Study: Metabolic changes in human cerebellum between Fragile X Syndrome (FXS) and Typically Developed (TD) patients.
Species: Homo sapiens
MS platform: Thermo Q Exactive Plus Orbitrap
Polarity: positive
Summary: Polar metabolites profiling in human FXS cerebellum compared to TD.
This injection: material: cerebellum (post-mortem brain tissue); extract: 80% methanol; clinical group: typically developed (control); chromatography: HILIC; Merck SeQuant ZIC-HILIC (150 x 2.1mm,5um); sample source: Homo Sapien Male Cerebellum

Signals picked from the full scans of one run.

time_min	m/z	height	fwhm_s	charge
8.75	148.060	9.6e7	13	1
8.75	130.050	2.6e7	13	1
8.75	84.045	1.1e7	9	1
8.75	122.081	6.6e6	102	-
8.75	216.063	4.8e6	11	1
8.75	102.055	4.1e6	13	1
8.75	118.061	1.3e6	11	-
8.75	171.076	8.2e5	13	1
8.75	351.033	7.7e5	11	-
8.75	110.072	6.0e5	13	-
8.75	245.007	5.4e5	11	-
8.75	198.053	4.8e5	11	-
8.78	149.058	3.9e5	13	-
8.80	222.029	5.1e5	10	-
8.80	148.052	2.8e5	11	-
8.83	184.073	4.1e7	13	1
8.83	134.045	2.1e6	6	-
8.83	262.051	9.9e5	11	-
8.83	198.085	7.4e5	11	1
8.83	214.059	7.2e5	11	1
8.83	206.055	5.9e5	11	-
8.83	198.037	5.4e5	14	-
8.83	158.045	4.7e5	13	-
8.83	113.071	4.6e5	13	-
8.83	367.139	3.6e5	10	-
8.85	176.103	1.0e7	11	1
8.85	159.076	6.3e6	10	1
8.85	147.077	1.4e6	19	1
8.87	156.077	1.2e7	7	-
8.87	176.055	1.5e6	13	1
8.87	337.017	4.6e5	9	-
8.92	134.045	6.6e6	12	1
8.92	230.991	1.1e6	16	1
8.92	88.040	1.0e6	13	-
8.92	116.034	4.4e5	13	-
8.92	162.076	3.6e5	13	-
8.95	156.077	1.6e7	9	1
8.95	110.072	2.3e6	13	1
8.95	187.001	6.7e5	14	1
8.95	323.002	6.0e5	10	-
8.95	228.028	5.0e5	16	-
8.95	452.217	4.9e5	13	1
8.95	272.017	3.9e5	16	-
8.95	139.988	3.1e5	22	-
8.97	241.129	1.8e7	13	1
8.97	223.119	9.0e5	13	1
8.97	224.103	3.0e5	12	-
8.97	324.997	2.5e5	10	-
8.97	242.127	2.5e5	13	-
9.02	98.985	2.6e5	13	-
9.04	88.076	4.4e6	9	-
9.04	173.021	4.0e5	12	-
9.04	333.169	2.7e5	45	1
9.12	74.097	7.5e6	9	-
9.16	232.129	1.8e6	13	1
9.16	156.991	1.1e6	12	-
9.19	212.043	5.7e5	10	-
9.24	245.113	4.1e5	13	1
9.26	88.076	4.5e6	22	-
9.29	74.097	7.5e6	7	-
9.29	156.991	1.2e6	6	-
9.31	260.053	2.6e5	12	-
9.34	171.149	2.8e6	7	-
9.38	74.097	8.0e6	16	-
9.46	241.031	1.0e6	13	1
9.51	250.051	1.1e6	31	1
9.53	104.107	2.1e6	4	-
9.53	191.139	2.8e5	16	1
9.55	142.026	1.9e6	13	1
9.55	164.008	5.3e5	15	-
9.58	74.097	7.8e6	10	-
9.58	171.149	2.8e6	15	-
9.63	74.097	8.1e6	23	-
9.63	247.129	9.6e5	12	1
9.70	335.074	8.7e5	12	1
9.72	104.105	2.8e6	17	-
9.72	233.150	4.5e5	14	-
9.75	104.142	4.1e5	19	-
9.77	104.095	6.3e5	10	-
9.77	104.118	5.8e5	10	-
9.77	104.100	3.9e5	17	-
9.80	105.111	1.8e7	16	1
9.82	104.107	3.0e8	12	1
9.82	233.113	2.1e6	12	1
9.87	105.104	1.2e6	16	1
9.87	104.114	3.7e5	19	-
9.89	104.111	2.0e6	12	-
9.89	104.113	6.5e5	17	-
9.89	104.119	4.6e5	12	-
9.94	104.107	2.5e8	9	-
9.96	88.076	4.8e6	16	-
9.96	142.948	2.8e5	48	-
9.99	74.097	7.3e6	7	-
10.01	236.957	2.6e5	48	-
10.04	74.097	7.8e6	13	-
10.09	132.077	1.2e6	6	-
10.11	171.149	2.7e6	9	-
10.23	171.149	2.9e6	20	-
10.26	74.097	7.7e6	4	-
10.35	175.144	4.4e5	13	1
10.40	366.150	4.4e5	10	1
10.45	305.098	7.9e6	12	1
10.45	350.155	6.0e6	12	1
10.45	148.060	2.3e6	12	1
10.45	327.080	1.7e6	12	1
10.45	343.054	1.3e6	12	1
10.45	631.170	6.2e5	9	1
10.45	130.050	4.3e5	13	-
10.45	277.103	2.7e5	12	-
10.50	203.150	2.3e6	16	1
10.50	76.076	3.0e5	19	-
10.52	88.076	4.6e6	64	-
10.62	712.079	3.0e5	31	-
10.65	122.081	4.4e6	19	-
10.65	766.776	2.9e5	37	-
10.67	711.935	2.8e5	18	-
10.67	712.007	2.6e5	26	-
10.70	156.991	1.6e6	45	-
10.72	712.150	2.9e5	41	-
10.74	766.622	3.3e5	15	-
10.74	766.699	3.1e5	26	-
10.74	766.853	2.9e5	15	-
10.74	766.545	2.5e5	32	-
10.82	766.930	2.5e5	25	-
10.94	122.081	4.3e6	67	-
11.16	88.076	4.2e6	13	-
11.21	156.991	1.7e6	22	-
11.26	988.585	6.2e5	26	-
11.26	988.644	5.4e5	25	-
11.26	933.664	2.9e5	9	-
11.26	933.887	2.7e5	23	-
11.28	189.160	4.1e5	15	1
11.28	988.938	3.1e5	13	-
11.28	933.776	3.0e5	20	-
11.31	988.702	6.3e5	20	-
11.31	988.761	5.5e5	25	-
11.31	988.467	4.6e5	16	-
11.33	74.097	7.6e6	13	-
11.33	988.526	5.6e5	26	-
11.33	988.820	4.7e5	26	1
11.35	988.879	4.5e5	12	1
11.35	988.408	3.2e5	29	-
11.38	133.097	1.2e6	6	-
11.48	133.097	1.8e6	12	1
11.48	116.071	1.4e6	10	1
11.48	115.087	4.4e5	17	-
11.55	171.149	2.9e6	64	-
11.60	156.991	1.7e6	12	-
11.67	144.102	4.0e5	20	1
11.74	161.128	1.3e6	16	1
11.82	74.097	7.8e6	9	-
11.89	156.991	1.8e6	22	-
12.11	156.991	1.8e6	22	-
12.13	88.076	4.5e6	16	-
12.23	74.097	7.6e6	6	-
12.25	255.097	3.6e5	23	-
12.32	137.071	8.7e5	20	1
12.47	169.095	2.5e5	17	-
12.49	147.113	9.7e6	16	1
12.49	130.086	4.2e6	16	1
12.49	250.051	1.4e6	20	1
12.49	84.081	1.2e6	16	1
12.49	232.165	7.4e5	15	1
12.49	358.200	6.5e5	13	1
12.49	129.102	3.4e5	20	-
12.49	191.077	3.0e5	17	-
12.52	74.097	8.0e6	10	-
12.52	191.103	6.5e5	17	1
12.52	234.077	5.1e5	25	1
12.52	246.181	4.9e5	15	1
12.54	171.149	3.0e6	58	-
12.64	156.991	1.6e6	9	-
12.66	175.119	7.5e5	6	-
12.71	88.076	4.9e6	7	-
12.78	122.081	4.1e6	99	-
12.78	156.991	1.7e6	29	-
12.81	171.149	3.1e6	12	-
12.81	367.135	2.6e5	12	-
12.83	322.077	9.1e5	10	1
12.83	714.893	3.3e5	22	-
12.83	344.059	2.9e5	10	1
12.86	714.726	4.7e5	20	-
12.88	714.475	3.3e5	13	3
12.90	779.427	2.5e5	17	-
12.93	74.097	7.9e6	16	-
12.93	779.609	3.0e5	23	-
12.95	171.149	3.0e6	9	-
12.95	714.642	4.9e5	28	-
12.95	219.109	4.9e5	16	1
12.95	714.559	3.6e5	20	-
12.98	175.119	2.7e7	15	1
12.98	197.101	5.8e5	17	1
12.98	176.116	4.0e5	19	-
12.98	386.206	3.7e5	14	1
12.98	705.055	2.9e5	15	-
13.00	88.076	4.9e6	7	-
13.22	171.149	3.1e6	22	-
13.24	74.097	8.3e6	6	-
13.27	156.991	1.9e6	13	-
13.29	74.097	8.0e6	20	-
